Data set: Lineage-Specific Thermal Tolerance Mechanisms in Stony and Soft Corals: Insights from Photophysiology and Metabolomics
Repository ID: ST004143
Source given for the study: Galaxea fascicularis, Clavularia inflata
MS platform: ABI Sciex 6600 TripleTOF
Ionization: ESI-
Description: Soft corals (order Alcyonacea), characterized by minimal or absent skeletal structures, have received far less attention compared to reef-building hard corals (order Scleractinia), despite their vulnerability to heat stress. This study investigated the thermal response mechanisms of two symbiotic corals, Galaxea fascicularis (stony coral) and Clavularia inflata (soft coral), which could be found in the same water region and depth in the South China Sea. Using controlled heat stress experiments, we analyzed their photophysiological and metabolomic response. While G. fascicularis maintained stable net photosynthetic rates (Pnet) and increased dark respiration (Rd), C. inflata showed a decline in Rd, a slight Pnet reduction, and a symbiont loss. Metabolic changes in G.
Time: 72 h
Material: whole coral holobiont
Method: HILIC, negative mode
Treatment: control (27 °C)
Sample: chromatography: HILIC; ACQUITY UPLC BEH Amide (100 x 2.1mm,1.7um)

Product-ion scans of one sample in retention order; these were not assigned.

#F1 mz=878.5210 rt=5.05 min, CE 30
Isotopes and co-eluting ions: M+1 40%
[pk 265.147 100, pk 878.533 87]

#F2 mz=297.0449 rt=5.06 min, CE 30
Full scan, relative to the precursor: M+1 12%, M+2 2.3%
[pk 61.992 62, pk 94.978 100, pk 94.985 92, pk 116.931 85, pk 120.975 78, pk 138.990 74, pk 157.066 40]

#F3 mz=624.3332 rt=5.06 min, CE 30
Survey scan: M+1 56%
[pk 128.033 8, pk 171.075 4, pk 249.058 100, pk 509.283 38, pk 509.317 30, pk 606.330 41]

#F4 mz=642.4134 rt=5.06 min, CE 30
[pk 285.193 4, pk 598.392 73, pk 642.414 100]

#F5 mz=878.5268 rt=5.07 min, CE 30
[pk 265.146 100, pk 878.538 26]

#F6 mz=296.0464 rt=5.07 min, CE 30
[pk 94.986 100]

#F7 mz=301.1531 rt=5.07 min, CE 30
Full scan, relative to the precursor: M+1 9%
[pk 59.014 100, pk 127.049 59]

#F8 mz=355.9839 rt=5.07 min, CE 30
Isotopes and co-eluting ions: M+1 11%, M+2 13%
[pk 70.030 53, pk 111.022 100, pk 139.018 87]

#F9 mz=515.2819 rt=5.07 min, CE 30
[pk 291.043 15, pk 471.257 100, pk 515.280 5]

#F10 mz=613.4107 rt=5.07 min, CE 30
[pk 314.177 26, pk 372.263 19, pk 427.263 19, pk 428.251 58, pk 428.280 100, pk 443.301 24, pk 500.315 28, pk 500.337 28, pk 611.400 28]

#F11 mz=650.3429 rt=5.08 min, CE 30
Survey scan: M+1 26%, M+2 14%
[pk 612.379 100, pk 613.358 8, pk 614.385 14]

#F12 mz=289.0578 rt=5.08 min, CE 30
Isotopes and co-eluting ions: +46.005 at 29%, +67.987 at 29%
[pk 42.000 10, pk 59.016 57, pk 99.008 44, pk 100.976 59, pk 125.022 83, pk 182.925 100, pk 214.923 43]

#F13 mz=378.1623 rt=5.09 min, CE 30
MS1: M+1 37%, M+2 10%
[pk 61.987 8, pk 61.994 9, pk 91.053 15, pk 98.023 8, pk 115.087 8, pk 151.085 9, pk 152.074 43, pk 158.962 19, pk 164.072 54, pk 195.077 32, pk 198.041 11, pk 256.083 31, pk 299.139 83, pk 315.161 14, pk 315.861 21, pk 343.118 14, pk 343.131 100]

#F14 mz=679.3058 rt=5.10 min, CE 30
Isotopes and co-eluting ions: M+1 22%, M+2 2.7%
[pk 61.987 1, pk 196.062 1, pk 635.305 3, pk 649.282 1, pk 649.305 3, pk 661.307 2, pk 679.311 100]

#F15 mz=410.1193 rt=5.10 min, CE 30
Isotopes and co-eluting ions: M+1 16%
[pk 152.996 100, pk 366.128 18]

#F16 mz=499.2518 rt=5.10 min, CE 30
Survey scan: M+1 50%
[pk 437.210 100, pk 455.198 61, pk 455.238 41]

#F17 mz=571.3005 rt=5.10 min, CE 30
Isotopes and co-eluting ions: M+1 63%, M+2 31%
[pk 61.992 4, pk 412.210 11, pk 571.292 100]

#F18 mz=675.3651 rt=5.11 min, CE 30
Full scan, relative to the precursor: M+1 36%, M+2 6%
[pk 61.989 58, pk 371.267 3, pk 427.268 5, pk 427.304 2, pk 594.371 8, pk 612.377 100, pk 675.367 55]

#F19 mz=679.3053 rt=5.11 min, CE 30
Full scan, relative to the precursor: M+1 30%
[pk 649.284 3, pk 679.306 100]

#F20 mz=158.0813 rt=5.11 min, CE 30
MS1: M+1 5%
[pk 61.987 22, pk 61.992 100]

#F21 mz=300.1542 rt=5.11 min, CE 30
[pk 61.989 20, pk 94.029 100, pk 96.009 35, pk 159.989 27, pk 173.963 42, pk 197.136 40, pk 223.104 21, pk 240.033 22, pk 273.164 12]

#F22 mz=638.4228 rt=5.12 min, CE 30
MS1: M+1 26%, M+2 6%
[pk 242.149 1, pk 623.321 4, pk 638.429 100]

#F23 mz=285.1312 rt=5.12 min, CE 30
[pk 59.016 45, pk 61.991 92, pk 130.034 100, pk 167.108 76, pk 241.139 30]

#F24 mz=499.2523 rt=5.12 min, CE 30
[pk 124.051 51, pk 152.067 57, pk 325.151 100, pk 341.181 85, pk 437.219 77, pk 455.225 59]

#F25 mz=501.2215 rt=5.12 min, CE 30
[pk 316.140 24, pk 342.211 40, pk 368.193 26, pk 457.243 87, pk 466.251 29, pk 501.215 100]

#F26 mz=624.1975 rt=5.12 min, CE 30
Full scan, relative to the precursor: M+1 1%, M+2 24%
[pk 128.038 22, pk 171.065 17, pk 171.082 13, pk 249.052 100, pk 565.227 70]

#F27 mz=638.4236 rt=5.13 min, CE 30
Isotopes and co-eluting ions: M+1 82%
[pk 638.418 100, pk 638.435 73]

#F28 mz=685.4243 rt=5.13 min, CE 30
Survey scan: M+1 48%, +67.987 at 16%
[pk 655.419 4, pk 655.441 20, pk 685.431 100]

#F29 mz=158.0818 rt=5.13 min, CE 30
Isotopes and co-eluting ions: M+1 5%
[pk 158.079 100]

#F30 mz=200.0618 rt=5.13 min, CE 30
[pk 61.987 84, pk 81.047 100]

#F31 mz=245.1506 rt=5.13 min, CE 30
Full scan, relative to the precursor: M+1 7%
[pk 74.025 100]

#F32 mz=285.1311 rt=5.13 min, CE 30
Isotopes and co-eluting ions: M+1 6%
[pk 59.015 100]

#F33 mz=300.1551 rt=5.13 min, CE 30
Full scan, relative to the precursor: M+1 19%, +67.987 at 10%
[pk 61.985 18, pk 85.017 21, pk 94.030 100]

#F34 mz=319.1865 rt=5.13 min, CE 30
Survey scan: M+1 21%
[pk 59.015 33, pk 74.026 25, pk 183.112 28, pk 201.124 100]

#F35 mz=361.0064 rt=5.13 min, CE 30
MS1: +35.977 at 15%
[pk 59.013 82, pk 198.959 100]

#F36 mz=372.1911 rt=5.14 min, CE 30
[pk 61.987 36, pk 180.105 82, pk 267.152 100]

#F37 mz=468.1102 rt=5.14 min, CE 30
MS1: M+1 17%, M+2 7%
[pk 61.986 76, pk 61.991 72, pk 242.146 100]

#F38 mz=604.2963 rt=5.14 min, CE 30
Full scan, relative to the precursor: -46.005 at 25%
[pk 604.278 100]

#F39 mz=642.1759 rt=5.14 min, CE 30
[pk 642.172 100, pk 642.209 25, pk 642.412 4, pk 642.439 18]

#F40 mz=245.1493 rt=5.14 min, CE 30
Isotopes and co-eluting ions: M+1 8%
[pk 74.022 10, pk 116.953 57, pk 148.976 100, pk 157.128 29, pk 185.158 16]

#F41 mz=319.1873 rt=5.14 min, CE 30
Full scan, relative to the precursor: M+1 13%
[pk 59.015 45, pk 74.027 13, pk 157.130 5, pk 157.138 13, pk 183.112 13, pk 201.126 100, pk 245.148 15]

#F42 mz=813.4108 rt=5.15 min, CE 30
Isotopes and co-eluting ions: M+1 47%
[pk 725.364 90, pk 769.383 100]

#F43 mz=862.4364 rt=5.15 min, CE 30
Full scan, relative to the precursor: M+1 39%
[pk 862.425 100, pk 862.471 17]

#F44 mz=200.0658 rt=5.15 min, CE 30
[pk 62.151 35, pk 62.342 35, pk 81.046 100]

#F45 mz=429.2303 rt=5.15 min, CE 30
[pk 59.016 7, pk 61.989 100, pk 130.085 3, pk 166.085 5, pk 281.113 8, pk 323.170 7, pk 394.199 18, pk 429.231 23]

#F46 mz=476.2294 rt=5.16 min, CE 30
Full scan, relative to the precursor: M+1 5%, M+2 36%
[pk 59.012 3, pk 61.988 20, pk 88.041 4, pk 372.179 32, pk 384.201 37, pk 402.176 17, pk 402.200 100, pk 416.218 25, pk 432.211 69, pk 446.213 26, pk 446.226 9]

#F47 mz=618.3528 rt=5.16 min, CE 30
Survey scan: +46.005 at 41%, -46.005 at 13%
[pk 574.277 37, pk 618.361 100]

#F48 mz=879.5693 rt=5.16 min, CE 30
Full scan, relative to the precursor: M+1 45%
[pk 265.146 1, pk 876.742 3, pk 879.571 100]

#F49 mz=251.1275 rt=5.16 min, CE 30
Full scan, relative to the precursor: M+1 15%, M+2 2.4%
[pk 61.989 100]

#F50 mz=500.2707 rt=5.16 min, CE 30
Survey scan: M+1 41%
[pk 152.071 11, pk 186.127 21, pk 276.063 20, pk 295.127 100, pk 352.145 17, pk 465.226 7, pk 482.265 98, pk 482.290 54, pk 500.274 82]

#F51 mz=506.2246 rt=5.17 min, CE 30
[pk 325.142 23, pk 354.211 100, pk 418.194 51, pk 462.189 67, pk 462.208 60, pk 462.284 27]

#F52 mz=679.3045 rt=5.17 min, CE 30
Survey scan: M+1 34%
[pk 484.216 1, pk 619.257 1, pk 649.293 4, pk 677.146 1, pk 679.310 100]

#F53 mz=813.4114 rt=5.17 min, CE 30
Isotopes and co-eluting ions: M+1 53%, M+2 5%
[pk 612.375 5, pk 813.423 100]

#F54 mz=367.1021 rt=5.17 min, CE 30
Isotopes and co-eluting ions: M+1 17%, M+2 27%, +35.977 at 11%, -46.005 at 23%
[pk 59.014 100]

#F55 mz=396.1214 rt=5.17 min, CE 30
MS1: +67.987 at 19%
[pk 146.085 73, pk 275.109 50, pk 277.125 100]

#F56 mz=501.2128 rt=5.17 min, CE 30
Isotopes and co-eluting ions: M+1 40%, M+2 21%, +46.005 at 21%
[pk 457.241 48, pk 471.258 24, pk 501.218 100]

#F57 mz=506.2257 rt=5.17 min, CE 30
[pk 164.039 100]

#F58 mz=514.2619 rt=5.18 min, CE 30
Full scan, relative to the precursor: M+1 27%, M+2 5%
[pk 130.088 2, pk 201.129 1, pk 253.095 2, pk 272.133 1, pk 272.150 2, pk 479.221 1, pk 514.261 100]

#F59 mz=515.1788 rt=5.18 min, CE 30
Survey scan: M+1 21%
[pk 253.095 11, pk 261.083 1, pk 272.140 2, pk 330.174 3, pk 485.250 2, pk 515.177 100]

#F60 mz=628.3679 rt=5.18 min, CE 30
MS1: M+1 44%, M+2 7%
[pk 258.154 1, pk 356.185 1, pk 371.197 4, pk 387.258 7, pk 443.261 21, pk 444.283 15, pk 458.294 1, pk 458.311 1, pk 515.322 15, pk 584.365 5, pk 610.379 2, pk 628.373 100]

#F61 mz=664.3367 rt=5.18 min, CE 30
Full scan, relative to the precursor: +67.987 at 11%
[pk 443.259 13, pk 628.373 100, pk 664.328 31]

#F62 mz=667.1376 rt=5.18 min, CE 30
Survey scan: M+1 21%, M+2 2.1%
[pk 629.392 9, pk 667.141 100]

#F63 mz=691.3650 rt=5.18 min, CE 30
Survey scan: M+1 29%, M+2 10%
[pk 61.989 36, pk 628.368 100, pk 628.392 35, pk 691.367 78]
